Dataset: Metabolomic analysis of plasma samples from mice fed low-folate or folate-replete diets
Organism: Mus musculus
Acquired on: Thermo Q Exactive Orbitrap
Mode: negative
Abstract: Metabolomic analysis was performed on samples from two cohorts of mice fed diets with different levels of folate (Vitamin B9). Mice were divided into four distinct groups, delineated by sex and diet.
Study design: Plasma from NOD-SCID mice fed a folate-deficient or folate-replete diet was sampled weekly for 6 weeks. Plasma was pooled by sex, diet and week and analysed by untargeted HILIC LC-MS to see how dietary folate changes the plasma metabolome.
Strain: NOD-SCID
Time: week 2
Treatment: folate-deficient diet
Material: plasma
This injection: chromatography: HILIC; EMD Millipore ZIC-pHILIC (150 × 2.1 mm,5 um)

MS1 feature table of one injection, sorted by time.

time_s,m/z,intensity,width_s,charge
506,333.996,5.4e4,16,-
506,309.064,4.8e4,5,-
506,868.412,4.4e4,9,-
506,310.706,3.9e4,11,-
506,548.151,3.5e4,5,-
507,246.948,3.6e5,11,-
507,248.946,3.5e5,12,-
507,322.084,3.2e5,13,-
507,215.782,2.0e5,8,-
507,211.787,1.7e5,7,-
507,257.734,1.1e5,5,-
507,315.057,1.1e5,7,-
507,167.031,9.6e4,9,-
507,259.732,8.5e4,6,-
507,260.998,8.4e4,11,-
507,293.049,8.3e4,5,-
507,260.943,4.3e4,5,-
507,293.069,4.0e4,7,-
509,316.982,4.0e5,14,1
509,216.781,3.2e5,9,-
509,213.784,3.0e5,8,-
509,238.008,1.7e5,15,-
509,212.786,1.6e5,9,-
509,887.823,1.4e5,15,-
509,260.731,1.2e5,8,-
509,140.920,1.1e5,12,-
509,258.733,1.1e5,9,-
509,257.820,9.5e4,5,-
509,182.811,8.9e4,11,-
509,262.729,8.7e4,8,-
509,887.619,8.3e4,4,-
509,217.779,7.4e4,7,-
509,806.837,5.9e4,8,-
509,258.945,5.5e4,5,-
509,236.938,5.3e4,6,-
509,304.708,5.3e4,8,-
509,351.003,5.2e4,8,-
509,256.736,4.8e4,5,-
509,346.119,4.4e4,6,-
509,350.657,4.4e4,9,-
510,344.147,3.9e5,9,1
510,214.784,3.4e5,9,-
510,807.110,1.9e5,20,-
510,888.024,1.8e5,16,-
510,214.996,1.5e5,6,-
510,192.989,1.4e5,7,-
510,218.779,1.4e5,12,-
510,137.034,1.3e5,12,-
510,986.467,9.9e4,5,-
510,262.996,8.8e4,11,-
510,214.957,7.2e4,7,-
510,224.980,6.8e4,6,-
510,394.959,6.6e4,18,-
510,888.523,6.6e4,14,-
510,243.099,6.4e4,11,-
510,194.986,6.3e4,6,-
510,201.803,4.9e4,12,-
510,304.681,3.5e4,6,-
511,195.811,2.9e5,13,-
511,332.860,2.1e5,11,-
511,199.805,2.0e5,12,-
511,330.862,2.0e5,13,-
511,236.963,1.2e5,11,-
511,246.099,9.5e4,7,-
511,337.005,6.3e4,6,-
511,339.003,5.8e4,8,-
511,336.961,5.3e4,12,-
511,426.088,4.0e4,7,-
511,260.759,3.9e4,12,-
512,346.163,2.4e5,26,1
512,173.829,1.9e5,9,-
512,238.961,1.3e5,11,-
512,216.955,9.3e4,8,-
512,806.928,9.2e4,12,-
512,292.087,7.2e4,6,-
512,305.055,7.0e4,9,-
512,694.092,6.5e4,9,-
512,290.991,6.1e4,9,-
512,696.093,5.1e4,7,-
512,253.884,4.4e4,9,-
512,264.758,4.3e4,11,-
512,189.041,3.7e4,11,-
513,239.116,3.5e5,12,1
513,142.999,3.5e5,12,-
513,173.010,3.3e5,12,-
513,99.009,2.9e5,13,-
513,136.878,2.7e5,12,-
513,232.083,2.4e5,8,-
513,301.105,2.3e5,12,-
513,114.031,1.8e5,16,-
513,208.986,1.4e5,13,-
513,219.046,1.3e5,9,-
513,193.014,1.2e5,11,-
513,273.110,9.4e4,11,-
513,152.872,8.8e4,13,-
513,194.997,7.5e4,9,-
513,184.823,7.3e4,8,-
513,204.031,6.7e4,13,-
513,180.827,6.7e4,9,-
513,255.882,6.1e4,11,-
513,288.993,6.0e4,11,-
513,229.120,5.6e4,9,-
513,145.015,5.6e4,14,-
513,195.011,5.5e4,7,-
513,203.093,4.8e4,13,-
513,428.087,4.7e4,7,-
513,686.120,4.1e4,7,-
513,732.067,4.0e4,8,-
514,174.829,2.8e5,11,-
514,217.049,2.8e5,12,-
514,138.876,2.6e5,12,-
514,182.825,1.1e5,11,-
514,285.046,1.1e5,9,-
514,140.873,1.0e5,9,-
514,226.013,9.8e4,14,-
514,290.007,8.4e4,12,-
514,376.867,7.8e4,7,-
514,292.005,7.1e4,15,-
514,293.055,7.1e4,8,-
514,72.241,6.5e4,9,-
514,213.078,5.3e4,11,-
514,417.181,5.3e4,13,-
514,210.983,5.2e4,6,-
514,335.903,5.1e4,5,-
514,275.936,4.5e4,10,-
516,330.920,4.4e5,8,1
516,311.126,4.1e5,9,1
516,258.921,4.0e5,9,-
516,336.899,2.0e5,8,1
516,177.041,1.9e5,11,-
516,268.902,1.4e5,13,-
516,257.925,1.1e5,9,-
516,648.146,1.0e5,12,-
516,376.137,6.3e4,8,-
516,247.041,6.2e4,8,-
516,374.870,6.0e4,9,-
516,280.013,5.6e4,7,-
516,256.048,5.4e4,10,-
516,843.308,5.1e4,9,-
516,154.869,4.6e4,16,-
517,209.935,2.6e5,10,1
517,276.932,2.2e5,9,-
517,311.913,1.7e5,8,-
517,262.094,1.5e5,9,-
517,329.924,1.1e5,9,-
517,994.910,8.8e4,9,-
517,212.929,6.7e4,8,-
517,259.921,6.6e4,6,-
517,278.015,5.5e4,5,-
517,260.919,4.6e4,6,-
517,294.994,4.5e4,12,-
518,287.912,1.6e5,12,-
518,71.014,1.2e5,15,-
518,891.720,1.1e5,11,-
518,364.890,9.8e4,10,-
518,269.015,7.8e4,6,-
518,270.899,5.6e4,12,-
518,124.041,4.9e4,161,-
518,427.054,3.8e4,8,-
519,360.012,4.7e5,10,-
519,288.909,4.3e5,14,-
519,198.955,2.8e5,13,-
519,146.867,1.7e5,13,-
519,362.957,1.5e5,8,-
519,364.955,1.5e5,8,-
519,842.307,1.3e5,10,-
519,807.292,1.2e5,5,-
519,172.073,1.2e5,12,-
519,464.982,1.0e5,6,-
519,991.022,1.0e5,15,-
519,304.017,9.9e4,21,-
519,238.022,9.2e4,9,-
519,234.922,8.6e4,13,-
519,252.942,6.1e4,8,-
519,420.647,5.9e4,14,-
519,361.961,4.2e4,5,-
519,817.540,4.0e4,6,-
520,438.986,2.4e5,12,-
520,549.057,1.7e5,9,-
520,233.925,1.3e5,14,-
520,320.093,1.2e5,12,-
520,990.576,1.0e5,12,-
520,292.892,9.0e4,8,-
520,548.060,8.6e4,8,-
520,795.555,8.2e4,20,-
520,306.014,7.4e4,14,-
520,270.798,6.5e4,8,-
520,154.881,5.6e4,9,-
520,361.976,5.4e4,13,-
520,447.032,4.9e4,5,-
520,145.062,4.6e4,8,-
520,398.982,4.4e4,7,-
520,114.020,3.6e4,10,-
521,987.027,1.5e5,15,-
521,472.082,1.5e5,9,-
521,994.799,1.4e5,7,-
521,396.985,1.0e5,10,-
521,110.899,8.0e4,19,-
521,437.989,7.5e4,9,-
521,284.126,7.1e4,14,-
